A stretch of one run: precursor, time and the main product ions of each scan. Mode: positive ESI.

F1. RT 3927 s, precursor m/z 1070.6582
{(483.446,0.21) (507.438,0.26) (508.446,0.73) (509.432,0.42) (510.492,0.17) (574.718,0.12) (605.914,0.15) (802.716,0.13) (828.664,0.19) (885.219,0.11) (900.715,0.12) (948.935,0.11) (981.044,0.11) (985.853,0.28) (992.048,0.11) (993.217,0.10) (1010.096,0.35) (1011.069,0.28) (1034.463,0.10) (1052.227,0.43) (1053.163,1.00) (1062.072,0.11)}

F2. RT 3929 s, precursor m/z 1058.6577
{(325.193,0.15) (339.223,0.06) (350.345,0.17) (429.263,0.10) (443.476,0.10) (448.326,1.00) (457.415,0.07) (533.556,0.06) (561.459,0.08) (651.551,0.07) (665.537,0.09) (677.546,0.09) (729.494,0.06) (749.582,0.13) (807.631,0.10) (885.540,0.11) (938.946,0.05) (963.737,0.08) (998.932,0.09) (1022.653,0.05) (1040.097,0.11) (1041.133,0.32)}

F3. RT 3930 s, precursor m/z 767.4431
{(181.090,0.01) (340.016,0.18) (375.390,0.33) (393.373,1.00) (625.665,0.06) (626.637,0.02) (636.933,0.02) (642.747,0.02) (643.751,0.01) (655.650,0.01) (669.608,0.02) (682.613,0.02) (707.593,0.09) (708.645,0.05) (710.605,0.03) (711.695,0.10) (723.609,0.08) (724.660,0.04) (731.725,0.02) (748.889,0.10) (749.726,0.26) (750.480,0.34)}

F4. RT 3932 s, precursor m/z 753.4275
{(251.282,0.02) (305.299,0.01) (340.060,0.17) (361.418,0.35) (379.387,1.00) (390.342,0.01) (391.422,0.01) (696.708,0.04) (697.771,0.05) (709.747,0.01) (710.970,0.01) (734.677,0.03) (735.750,0.16) (736.467,0.32)}

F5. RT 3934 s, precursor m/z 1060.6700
{(325.293,0.36) (339.322,0.27) (353.337,0.26) (379.316,0.28) (430.449,0.54) (448.358,1.00) (449.309,0.83) (457.446,0.32) (458.391,0.29) (561.492,0.30) (575.462,0.34) (587.291,0.37) (601.492,0.28) (653.592,0.31) (665.508,0.42) (750.785,0.25) (751.626,0.60) (808.686,0.26) (809.694,0.70) (887.700,0.95) (1042.420,0.47) (1043.199,0.25)}

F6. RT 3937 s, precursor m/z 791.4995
{(320.308,0.03) (321.982,0.22) (322.970,0.06) (417.361,0.11) (418.440,0.51) (435.397,0.35) (436.472,1.00) (437.325,0.02) (536.569,0.02) (568.589,0.03) (606.691,0.04) (607.707,0.16) (651.736,0.03) (668.436,0.04) (694.739,0.02) (732.764,0.02) (733.727,0.05) (749.626,0.03) (762.596,0.05) (773.769,0.05) (774.913,0.19) (775.594,0.23)}

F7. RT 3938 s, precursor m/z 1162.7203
{(383.104,0.10) (410.410,0.14) (536.520,0.09) (551.548,0.09) (560.516,0.23) (580.552,0.09) (584.487,0.11) (586.505,0.09) (703.837,0.09) (770.779,0.10) (920.771,0.11) (996.976,0.11) (1001.063,0.09) (1030.915,0.13) (1051.150,0.12) (1077.983,0.10) (1099.157,0.11) (1101.168,0.10) (1103.264,0.19) (1116.792,0.09) (1127.276,0.20) (1145.045,1.00)}

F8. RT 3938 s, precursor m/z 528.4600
{(510.571,1.00)}

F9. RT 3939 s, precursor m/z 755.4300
{(363.421,0.18) (364.366,0.17) (365.361,0.13) (379.462,0.37) (390.295,0.25) (391.386,0.20) (392.360,0.19) (393.307,0.12) (571.667,0.10) (608.630,0.10) (614.489,0.08) (624.799,0.50) (667.602,0.11) (695.689,0.21) (696.666,0.24) (697.752,0.14) (699.608,0.14) (708.823,0.08) (709.874,0.12) (719.756,0.10) (737.613,1.00) (738.515,0.53)}

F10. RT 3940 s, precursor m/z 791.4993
{(184.051,0.03) (263.307,0.01) (291.229,0.01) (307.254,0.01) (321.977,0.18) (347.361,0.01) (417.475,0.50) (435.434,1.00) (452.549,0.01) (605.660,0.05) (606.662,0.30) (731.035,0.02) (772.689,0.04) (773.887,0.12) (774.569,0.20)}

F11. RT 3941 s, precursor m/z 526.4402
{(372.416,1.00) (507.694,0.33) (508.690,0.50) (509.478,0.46)}

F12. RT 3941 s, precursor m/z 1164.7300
{(436.391,0.71) (533.565,0.17) (534.409,0.37) (560.350,0.25) (562.564,0.41) (565.498,0.17) (573.491,0.20) (602.407,0.19) (604.478,0.21) (659.838,0.18) (738.807,0.17) (750.528,0.21) (816.805,0.28) (841.988,0.18) (854.816,0.31) (869.014,0.17) (910.388,0.20) (1062.350,0.18) (1103.422,0.21) (1109.135,0.16) (1129.124,0.35) (1147.105,1.00)}

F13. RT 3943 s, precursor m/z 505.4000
{(109.136,0.04) (111.136,0.07) (123.094,0.10) (137.134,0.06) (151.153,0.15) (179.220,0.05) (193.160,0.14) (239.253,0.04) (253.207,0.04) (295.357,0.11) (323.397,0.06) (347.417,0.03) (351.338,0.11) (361.433,0.05) (379.415,0.12) (393.453,0.10) (407.496,0.10) (435.507,0.08) (445.449,0.05) (447.483,0.05) (487.556,1.00) (488.482,0.12)}

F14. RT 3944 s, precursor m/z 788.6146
{(184.020,1.00) (184.998,0.04) (311.297,0.01) (392.365,0.02) (393.393,0.04) (394.369,0.01) (396.386,0.01) (506.451,0.01) (524.493,0.01) (534.688,0.03) (576.737,0.01) (603.602,0.25) (647.712,0.03) (727.880,0.01) (728.762,0.02) (752.848,0.01) (769.764,0.05) (770.793,0.09) (771.766,0.03)}

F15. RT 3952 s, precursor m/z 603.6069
{(265.305,0.07) (295.295,0.05) (309.322,0.05) (323.328,0.08) (351.403,0.09) (365.393,0.10) (379.430,0.10) (393.436,0.11) (407.468,0.08) (421.475,0.11) (435.500,0.13) (449.508,0.11) (463.534,0.11) (477.569,0.14) (491.551,0.10) (501.599,0.06) (519.564,0.15) (533.615,0.07) (547.632,0.07) (567.660,0.09) (585.703,1.00) (586.609,0.06)}

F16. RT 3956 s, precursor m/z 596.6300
{(173.050,0.20) (201.082,0.69) (267.302,0.11) (268.252,0.27) (269.292,0.11) (272.331,0.08) (295.317,0.12) (296.359,0.36) (297.331,0.14) (300.357,0.19) (312.380,0.08) (324.364,0.32) (325.384,0.10) (328.381,0.23) (340.365,0.41) (352.422,0.08) (368.408,0.16) (560.627,0.13) (561.662,0.13) (577.693,0.15) (578.716,1.00) (579.659,0.72)}

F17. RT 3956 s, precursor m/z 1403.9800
{(432.270,0.19) (578.529,0.22) (611.358,0.22) (800.603,0.20) (801.566,0.48) (837.809,0.28) (885.712,0.23) (940.010,0.27) (1075.827,0.20) (1137.647,0.20) (1144.058,0.18) (1149.818,0.31) (1203.146,0.28) (1208.966,0.37) (1230.135,0.32) (1294.574,0.21) (1341.599,0.21) (1344.325,0.22) (1345.301,0.22) (1385.481,1.00) (1386.464,0.82) (1387.457,0.22)}

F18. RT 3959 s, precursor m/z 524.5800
{(268.307,0.09) (269.227,0.02) (272.304,0.02) (296.337,0.09) (300.334,0.06) (370.406,1.00) (371.291,0.03) (505.688,0.12) (506.655,0.39) (507.576,0.20)}

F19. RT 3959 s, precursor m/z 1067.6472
{(394.430,0.07) (430.407,0.09) (465.407,0.09) (482.388,0.13) (490.336,0.54) (491.383,1.00) (492.332,0.25) (507.493,0.14) (508.472,0.11) (533.491,0.08) (759.636,0.28) (761.753,0.09) (981.139,0.11) (983.671,0.09) (990.735,0.13) (1006.305,0.09) (1007.987,0.14) (1009.095,0.14) (1024.933,0.08) (1050.155,0.27) (1051.150,0.43) (1052.077,0.13)}

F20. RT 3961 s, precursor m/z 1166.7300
{(429.491,0.10) (528.357,0.08) (549.541,0.08) (564.422,0.15) (579.584,0.11) (589.625,0.10) (629.510,0.12) (770.938,0.07) (800.962,0.10) (885.903,0.09) (892.555,0.11) (911.033,0.08) (981.008,0.09) (1079.091,0.16) (1081.907,0.20) (1106.696,0.07) (1107.410,0.11) (1109.109,0.14) (1121.523,0.19) (1144.432,0.14) (1148.450,0.26) (1149.125,1.00)}

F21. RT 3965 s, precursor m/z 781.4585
{(291.328,0.01) (293.209,0.01) (305.329,0.01) (340.019,0.17) (389.448,0.44) (390.390,0.02) (407.449,1.00) (408.402,0.03) (722.725,0.01) (723.629,0.02) (725.718,0.02) (746.552,0.02) (763.019,0.02) (763.929,0.08) (764.541,0.16)}

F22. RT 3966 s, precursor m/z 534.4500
{(268.292,1.00) (310.311,0.06) (325.359,0.06) (326.259,0.07) (392.480,0.05) (436.829,0.07) (474.558,0.08) (476.440,0.13) (478.483,0.06) (488.589,0.07) (489.588,0.07) (490.519,0.04) (491.323,0.04) (492.543,0.06) (498.660,0.11) (504.580,0.05) (505.655,0.04) (506.715,0.08) (515.688,0.17) (516.618,0.93) (517.561,0.30) (525.733,0.07)}

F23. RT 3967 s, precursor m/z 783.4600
{(320.258,0.03) (340.101,0.16) (341.137,0.08) (341.969,0.14) (389.425,0.39) (390.382,0.25) (391.427,0.27) (392.239,0.04) (393.397,0.07) (407.375,0.83) (408.471,0.67) (409.492,1.00) (599.568,0.07) (600.620,0.08) (652.807,0.07) (709.667,0.09) (722.807,0.04) (723.694,0.24) (724.630,0.35) (727.601,0.06) (764.832,0.13) (766.252,0.96)}

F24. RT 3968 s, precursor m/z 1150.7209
{(263.229,0.21) (325.205,0.68) (353.322,0.34) (379.241,0.33) (429.315,0.34) (457.285,0.46) (483.401,0.49) (533.481,0.29) (561.455,0.53) (587.358,0.73) (613.501,0.21) (637.585,0.28) (665.532,0.80) (691.605,0.25) (769.679,0.67) (821.629,0.19) (899.107,0.27) (899.766,0.59) (977.831,1.00) (1065.810,0.33) (1132.540,0.89) (1133.340,0.41)}

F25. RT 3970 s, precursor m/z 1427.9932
{(548.558,0.25) (575.591,0.22) (576.700,0.17) (577.761,0.32) (578.669,0.18) (826.822,0.29) (850.646,0.32) (851.613,0.96) (852.621,1.00) (853.631,0.91) (854.625,0.58) (868.706,0.54) (1061.760,0.18) (1090.880,0.25) (1139.262,0.18) (1344.259,0.21) (1351.708,0.17) (1368.517,0.26) (1369.456,0.23) (1385.494,0.21) (1410.913,0.57) (1411.704,0.23)}

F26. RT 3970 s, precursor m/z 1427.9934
{(549.413,0.11) (575.569,0.14) (576.630,0.25) (577.629,0.52) (578.515,0.11) (606.844,0.06) (815.743,0.07) (823.539,0.11) (836.610,0.05) (849.550,0.16) (850.645,0.37) (851.641,1.00) (852.673,0.84) (853.613,0.41) (878.714,0.05) (879.653,0.15) (880.578,0.08) (881.794,0.17) (1368.363,0.06) (1410.393,0.10) (1411.241,0.07) (1419.616,0.07)}

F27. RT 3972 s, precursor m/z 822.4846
{(184.117,0.09) (521.516,0.13) (534.638,0.08) (548.646,0.13) (555.743,0.09) (577.702,0.08) (588.399,0.11) (652.529,0.08) (676.908,0.12) (688.786,0.10) (698.730,0.15) (722.343,0.16) (762.711,0.21) (763.671,1.00) (764.869,0.16) (766.671,0.07) (775.909,0.08) (779.873,0.13) (787.871,0.11) (804.118,0.21) (804.913,0.78) (805.744,0.41)}

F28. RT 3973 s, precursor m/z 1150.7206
{(325.374,0.21) (353.262,0.30) (430.381,0.16) (457.237,0.27) (459.357,0.16) (484.353,0.17) (549.479,0.91) (550.484,0.73) (560.648,0.24) (562.399,0.23) (577.690,0.22) (638.515,0.19) (693.518,0.22) (771.797,0.18) (823.659,0.30) (847.805,0.16) (900.790,0.22) (977.206,0.20) (979.538,0.48) (1036.867,0.17) (1134.242,0.38) (1135.139,1.00)}

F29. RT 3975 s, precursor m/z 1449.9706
{(547.589,0.02) (573.558,0.08) (574.784,0.01) (575.566,0.38) (601.538,0.37) (602.457,0.01) (603.618,0.08) (629.617,0.04) (821.553,0.07) (829.523,0.02) (831.551,0.06) (847.517,0.23) (849.506,0.92) (850.202,0.04) (857.600,0.04) (859.658,0.02) (873.607,0.01) (874.908,0.06) (875.552,1.00) (876.455,0.04) (877.557,0.23) (903.658,0.08)}

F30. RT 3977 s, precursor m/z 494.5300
{(439.220,1.00) (476.551,0.59)}

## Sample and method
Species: Homo sapiens
Mass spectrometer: LTQ Orbitrap Velos
Sample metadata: treatment: mock infection; method: lipidomics, positive mode, LC-MS/MS, LTQ Orbitrap Velos; extract: MPLEx chloroform/methanol, lipid phase; time: 48 h; material: primary human airway epithelial cells
Dataset: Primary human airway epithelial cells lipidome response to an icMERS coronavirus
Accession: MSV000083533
